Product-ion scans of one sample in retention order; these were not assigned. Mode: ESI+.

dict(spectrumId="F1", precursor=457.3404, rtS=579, peak_list=[(457.3418,100),(455.4177,16),(455.0849,7),(289.1387,7),(437.4323,7),(160.9864,6)])

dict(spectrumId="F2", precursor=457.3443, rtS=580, peak_list=[(457.3512,100),(289.1376,13),(455.4279,10),(111.1120,8),(455.3440,8),(436.8556,7),(434.1111,6)])

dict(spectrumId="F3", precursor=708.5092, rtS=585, peak_list=[(663.4480,100),(495.2669,85),(439.2056,65),(327.0796,51),(664.4595,43),(383.1387,38),(551.3331,30),(708.5132,27),(607.3957,27),(496.2701,21)])

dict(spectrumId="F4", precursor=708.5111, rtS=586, peak_list=[(663.4545,100),(495.2671,61),(439.2027,38),(664.4624,30),(607.3901,24),(327.0815,23),(551.3296,22),(383.1408,20),(496.2660,19),(708.5187,15)])

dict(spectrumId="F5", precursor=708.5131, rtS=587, peak_list=[(663.4518,100),(495.2660,75),(664.4622,44),(327.0800,41),(708.5116,26),(496.2716,22),(607.3959,20),(383.1428,19),(608.3917,17),(439.1907,16)])

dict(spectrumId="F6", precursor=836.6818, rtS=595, peak_list=[(255.2317,100),(283.2646,98),(836.6885,45),(284.2658,28),(256.2346,16),(297.2800,8),(311.2970,7),(227.2010,4),(269.2472,4),(133.0865,3)])

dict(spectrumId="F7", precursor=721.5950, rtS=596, peak_list=[(721.5945,100),(719.5820,14),(719.4976,2),(311.2965,2),(309.2903,2),(137.1316,2),(544.3801,2),(308.2968,1),(326.3148,1),(397.2920,1)])

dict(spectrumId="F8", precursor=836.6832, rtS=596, peak_list=[(255.2325,100),(283.2645,92),(836.6844,56),(311.2950,20),(284.2681,19),(256.2360,14),(227.1980,9),(297.2842,5),(834.7029,4),(312.2954,4)])

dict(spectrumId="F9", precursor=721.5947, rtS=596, peak_list=[(721.5973,100),(719.5796,11),(283.2601,1),(311.2888,1),(718.5673,1),(213.1090,1),(719.4456,1),(285.2709,1),(577.5208,1),(678.3785,1)])

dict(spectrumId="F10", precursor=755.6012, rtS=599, peak_list=[(755.6041,100),(753.5854,13),(284.2693,4),(283.2627,4),(311.2931,3),(752.6234,2),(499.3511,1),(219.0738,1),(631.9399,1),(175.1100,1)])

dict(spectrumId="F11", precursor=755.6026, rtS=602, peak_list=[(755.6002,100),(753.5931,16),(752.6219,4),(284.2679,4),(751.6205,3),(156.0999,2),(283.2670,2),(753.4980,2),(754.0200,1),(395.2101,1)])

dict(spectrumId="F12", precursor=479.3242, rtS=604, peak_list=[(479.3235,100),(98.9836,77),(116.9942,8),(124.9377,8),(311.1386,2),(228.9379,2),(142.9476,2),(116.9646,2),(231.9456,2),(370.0887,2)])

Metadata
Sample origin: Homo sapiens
Mass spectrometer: maXis
Study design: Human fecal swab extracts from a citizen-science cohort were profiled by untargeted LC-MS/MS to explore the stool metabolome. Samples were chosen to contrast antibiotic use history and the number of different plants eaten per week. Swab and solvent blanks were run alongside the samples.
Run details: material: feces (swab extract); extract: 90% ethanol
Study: AMG 500 09202016
Keywords: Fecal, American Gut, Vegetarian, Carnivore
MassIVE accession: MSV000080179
